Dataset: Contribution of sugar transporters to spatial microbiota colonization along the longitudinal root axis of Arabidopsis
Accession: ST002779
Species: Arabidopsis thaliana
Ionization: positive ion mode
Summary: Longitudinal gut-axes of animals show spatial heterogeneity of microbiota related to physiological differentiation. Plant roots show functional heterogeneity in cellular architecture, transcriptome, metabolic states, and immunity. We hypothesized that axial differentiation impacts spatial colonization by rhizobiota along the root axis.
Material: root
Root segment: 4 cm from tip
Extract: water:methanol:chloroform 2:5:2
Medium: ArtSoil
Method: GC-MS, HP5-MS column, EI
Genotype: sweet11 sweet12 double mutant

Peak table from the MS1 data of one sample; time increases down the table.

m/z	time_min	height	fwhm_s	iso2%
279.1	20.74	4.0e3	2	-
399.0	20.74	3.7e3	1	-
416.0	20.74	3.5e3	2	-
339.0	20.74	3.4e3	2	-
475.0	20.74	2.7e3	2	28
489.1	20.74	2.5e3	2	-
266.0	20.74	1.8e3	2	-
353.0	20.74	1.6e3	2	-
459.0	20.74	1.6e3	2	-
250.9	20.74	1.5e3	3	-
535.0	20.74	1.5e3	1	-
162.9	20.74	1.4e3	4	-
384.9	20.74	1.2e3	2	-
462.9	20.74	1.1e3	1	-
577.1	20.75	1.4e3	2	-
531.3	20.75	1.4e3	2	-
165.0	20.79	1.1e3	16	-
361.1	20.85	3.0e3	2	-
284.1	20.85	1.1e3	2	-
204.1	20.85	4.8e3	3	-
362.1	20.86	1.2e3	2	-
315.0	20.93	1.4e3	2	-
271.0	20.93	1.5e3	2	-
361.2	20.93	6.0e3	2	21
169.0	20.93	2.5e3	2	-
243.0	20.93	1.7e3	2	-
195.9	20.93	1.5e3	2	-
319.1	20.94	1.1e3	3	-
451.0	20.98	2.4e3	2	25
372.9	20.98	1.2e3	2	-
186.9	20.99	1.2e3	2	-
529.1	20.99	1.1e3	2	-
361.1	21.00	1.8e3	3	-
197.0	21.05	2.2e3	2	-
299.0	21.05	1.6e3	3	-
315.0	21.05	1.1e3	2	-
221.0	21.10	4.2e3	2	21
295.0	21.11	2.1e3	2	-
369.0	21.11	1.3e3	2	-
98.0	21.11	4.0e3	2	-
99.1	21.11	2.1e3	2	-
171.0	21.11	1.6e3	2	-
154.0	21.11	1.5e3	3	-
137.0	21.11	1.3e3	2	-
231.0	21.11	1.2e3	2	-
138.0	21.11	1.0e3	2	-
341.2	21.12	6.6e3	2	-
117.0	21.12	5.9e3	2	-
129.0	21.12	5.6e3	2	-
111.1	21.12	5.3e3	2	-
97.0	21.12	5.3e3	2	-
213.1	21.12	5.2e3	2	-
71.1	21.12	4.8e3	2	-
247.1	21.12	4.2e3	1	-
145.0	21.12	3.7e3	2	-
85.1	21.12	3.7e3	2	-
159.0	21.12	3.3e3	2	-
82.1	21.12	3.1e3	2	-
143.0	21.12	3.0e3	2	-
109.1	21.12	2.9e3	2	-
139.1	21.12	2.8e3	2	-
70.0	21.12	2.8e3	2	-
112.1	21.12	2.7e3	2	-
156.0	21.12	2.6e3	2	-
215.1	21.12	2.0e3	2	-
172.0	21.12	1.9e3	2	-
358.2	21.12	1.8e3	2	-
185.1	21.12	1.6e3	2	-
133.9	21.12	1.5e3	16	-
214.0	21.12	1.4e3	1	-
170.1	21.12	1.4e3	2	-
93.0	21.12	1.4e3	11	-
228.0	21.12	1.3e3	2	-
395.3	21.12	1.2e3	1	-
83.1	21.12	5.3e3	2	-
357.3	21.12	4.6e3	2	-
95.1	21.12	4.1e3	2	-
113.0	21.12	2.8e3	2	-
84.0	21.12	2.6e3	2	-
157.0	21.12	2.4e3	2	-
325.2	21.12	2.2e3	2	-
246.1	21.12	1.9e3	2	-
123.1	21.12	1.9e3	2	-
169.0	21.12	1.8e3	2	-
229.1	21.12	1.8e3	2	-
497.4	21.12	1.8e3	1	-
266.1	21.12	1.7e3	2	-
173.0	21.12	1.7e3	2	-
288.1	21.12	1.4e3	1	-
68.0	21.12	1.2e3	2	-
160.0	21.19	1.1e3	2	-
145.0	21.19	6.1e3	2	-
67.0	21.19	3.3e3	4	-
125.1	21.19	1.9e3	4	-
138.0	21.19	1.5e3	2	-
68.0	21.19	1.5e3	3	-
128.0	21.19	1.4e3	4	-
199.0	21.19	1.2e3	2	-
117.0	21.19	8.2e3	3	-
83.1	21.19	6.9e3	3	-
129.0	21.19	6.7e3	3	-
213.1	21.19	5.5e3	2	-
247.2	21.19	5.3e3	2	-
132.0	21.19	5.0e3	3	-
159.0	21.19	4.9e3	2	-
98.0	21.19	4.6e3	3	-
95.1	21.19	4.6e3	3	-
85.1	21.19	4.6e3	3	-
143.0	21.19	4.1e3	2	-
70.0	21.19	4.0e3	3	-
246.1	21.19	3.8e3	2	-
139.1	21.19	3.8e3	3	-
113.1	21.19	3.6e3	3	-
84.0	21.19	3.5e3	3	-
231.1	21.19	3.4e3	2	20
229.1	21.19	3.3e3	2	-
91.0	21.19	3.3e3	4	-
172.0	21.19	3.1e3	2	-
157.0	21.19	2.9e3	3	-
215.1	21.19	2.7e3	3	-
228.1	21.19	2.7e3	2	-
123.1	21.19	2.3e3	3	-
325.2	21.19	2.3e3	3	-
170.0	21.19	2.1e3	3	-
154.1	21.19	1.9e3	3	-
110.0	21.19	1.5e3	3	-
340.3	21.19	1.4e3	2	-
114.0	21.19	1.1e3	1	-
140.0	21.19	1.0e3	3	-
158.0	21.19	1.0e3	5	-
357.3	21.20	7.0e3	3	11
97.1	21.20	7.0e3	3	-
71.1	21.20	6.4e3	3	-
81.0	21.20	3.6e3	3	-
156.0	21.20	3.3e3	3	-
169.1	21.20	3.1e3	3	-
82.0	21.20	2.6e3	3	-
266.1	21.20	2.2e3	3	-
171.0	21.20	2.2e3	3	-
356.2	21.20	1.8e3	3	-
155.1	21.20	1.4e3	4	-
257.0	21.20	1.3e3	3	-
230.0	21.20	1.2e3	2	-
184.0	21.20	1.1e3	3	-
297.1	21.20	1.0e3	3	-
497.4	21.20	2.1e3	3	-
137.0	21.20	1.7e3	3	-
121.0	21.20	1.2e3	4	-
173.0	21.20	2.8e3	3	-
116.0	21.20	1.8e3	4	-
313.1	21.20	1.1e3	3	-
112.1	21.21	3.7e3	3	-
99.0	21.21	2.7e3	4	-
130.0	21.21	2.0e3	3	-
185.1	21.21	6.8e3	2	13
72.0	21.21	1.9e3	3	-
107.0	21.21	1.1e3	9	-
183.0	21.21	1.1e3	4	-
109.1	21.22	3.0e3	4	-
324.2	21.22	2.8e3	2	-
395.4	21.22	2.2e3	2	-
414.3	21.22	2.0e3	2	-
151.0	21.22	1.3e3	7	-
141.0	21.22	1.4e3	4	-
415.1	21.22	1.0e3	3	-
104.0	21.22	1.0e3	14	-
239.0	21.40	2.3e3	2	-
204.1	21.40	4.5e3	3	-
206.0	21.40	1.1e3	6	-
95.1	21.44	1.5e3	1	-
476.9	21.46	1.1e3	2	-
325.0	21.46	4.8e3	2	-
269.0	21.46	3.0e3	2	-
219.0	21.46	1.7e3	3	-
251.0	21.46	1.7e3	3	-
266.0	21.46	1.7e3	2	-
285.0	21.46	1.1e3	2	-
312.9	21.46	1.1e3	2	-
327.0	21.47	7.8e3	2	30
401.0	21.47	7.6e3	2	-
505.1	21.47	7.4e3	2	18
265.0	21.47	5.3e3	2	-
370.1	21.47	5.1e3	2	-
268.0	21.47	3.7e3	2	-
339.0	21.47	3.5e3	2	-
371.1	21.47	3.3e3	2	17
145.0	21.47	3.2e3	2	-
399.0	21.47	3.2e3	2	-
461.0	21.47	2.6e3	2	-
280.0	21.47	2.5e3	1	-
475.0	21.47	2.4e3	2	-
340.0	21.47	1.5e3	2	-
578.1	21.47	1.5e3	2	-
579.1	21.47	1.4e3	1	-
476.0	21.47	1.2e3	1	-
415.1	21.47	8.1e3	2	-
205.0	21.47	4.6e3	2	-
279.0	21.47	4.5e3	2	-
403.0	21.47	3.0e3	2	-
417.0	21.47	2.5e3	2	20
